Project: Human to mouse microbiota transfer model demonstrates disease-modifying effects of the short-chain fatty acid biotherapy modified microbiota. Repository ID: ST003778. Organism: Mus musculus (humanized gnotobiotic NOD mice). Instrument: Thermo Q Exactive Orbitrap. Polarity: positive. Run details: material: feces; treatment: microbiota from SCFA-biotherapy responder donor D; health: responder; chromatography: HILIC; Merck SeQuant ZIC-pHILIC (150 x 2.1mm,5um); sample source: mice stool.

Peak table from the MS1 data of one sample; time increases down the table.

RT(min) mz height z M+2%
4.13 316.3215 3.5e6 - -
4.13 348.2746 3.4e6 1 -
4.13 508.3745 2.6e6 - -
4.13 535.3129 1.4e6 - -
4.13 399.3277 1.2e6 - -
4.15 355.2485 1.8e6 - -
4.16 533.2966 3.4e6 1 -
4.16 438.2622 3.1e6 - -
4.16 893.5632 2.1e6 - -
4.16 318.2465 1.3e6 - -
4.16 390.3219 1.2e6 - -
4.18 289.2132 1.9e6 - -
4.18 492.2704 1.6e6 - -
4.18 335.2223 1.5e6 - -
4.20 333.2641 4.1e6 - -
4.20 349.1793 2.6e6 - -
4.20 503.6551 1.1e6 - -
4.21 441.2023 5.6e6 - -
4.21 424.2825 3.0e6 - -
4.21 394.2605 1.2e6 - -
4.23 422.3094 4.8e6 - -
4.23 283.2828 4.5e6 - -
4.23 452.2775 2.6e6 - -
4.23 476.3081 1.9e6 - -
4.23 546.3566 1.7e6 - -
4.23 489.3575 1.4e6 - -
4.23 219.1166 1.2e6 - -
4.23 244.1912 1.1e6 - -
4.24 494.3244 2.1e6 - -
4.24 526.3162 1.5e6 - -
4.24 506.4068 1.1e6 - -
4.26 149.0237 4.0e6 - -
4.26 346.2589 2.5e6 - -
4.26 337.2378 1.9e6 - -
4.26 429.2684 1.3e6 - -
4.26 894.5642 1.2e6 - -
4.27 456.2989 2.3e6 - -
4.27 567.3186 2.0e6 - -
4.27 321.2429 1.9e6 - -
4.27 442.2044 1.8e6 - -
4.27 361.1518 1.7e6 - -
4.27 368.2799 1.2e6 - -
4.27 361.2382 1.2e6 - -
4.29 307.2638 1.5e6 - -
4.30 432.2812 1.9e6 - -
4.30 362.1631 1.7e6 - -
4.33 442.3769 5.2e6 - -
4.33 359.2795 1.6e6 - -
4.33 424.3667 1.2e6 - -
4.33 653.3668 1.1e6 - -
4.35 373.2586 1.2e6 - -
4.36 376.2241 2.7e6 - -
4.36 205.1012 1.5e6 - -
4.36 272.2590 1.2e6 - -
4.38 325.2744 1.7e6 - -
4.38 180.1025 1.3e6 - -
4.39 423.3624 3.2e6 - -
4.39 439.3569 2.4e6 - -
4.39 459.3832 2.1e6 - -
4.39 879.5485 1.9e6 1 -
4.39 573.2937 1.4e6 - -
4.39 177.0553 1.3e6 - -
4.39 422.2671 1.2e6 - -
4.39 589.3216 1.1e6 - -
4.39 474.3638 1.1e6 - -
4.41 412.2706 1.8e6 - -
4.41 424.2440 1.6e6 - -
4.41 368.2186 1.3e6 - -
4.41 505.2673 1.3e6 - -
4.42 458.3714 2.7e6 - -
4.42 377.2318 1.5e6 - -
4.42 700.3369 1.4e6 - -
4.42 386.2909 1.4e6 - -
4.42 388.2538 1.4e6 - -
4.42 413.2509 1.2e6 - -
4.42 319.2273 1.2e6 - -
4.44 313.1767 3.0e6 1 -
4.47 361.2954 1.5e6 - -
4.50 305.1870 1.4e6 - -
4.50 410.2549 1.1e6 - -
4.51 533.3311 3.7e6 - -
4.51 380.2190 1.3e6 - -
4.53 321.1476 3.7e6 - -
4.53 412.2431 2.9e6 - -
4.53 473.3631 2.6e6 - -
4.54 455.3497 2.9e6 - -
4.56 471.3471 3.6e6 - -
4.56 442.2837 3.0e6 - -
4.56 444.2964 2.1e6 - -
4.56 191.0855 1.5e6 - -
4.56 253.0712 1.2e6 - -
4.57 348.1462 1.6e6 - -
4.57 402.2027 1.4e6 - -
4.59 300.2022 3.1e6 - -
4.59 413.1737 2.5e6 - -
4.59 377.2903 2.1e6 - -
4.59 114.0915 2.0e6 - -
4.59 614.2313 1.8e6 1 -
4.59 404.1743 1.2e6 - -
4.60 353.2327 1.5e6 - -
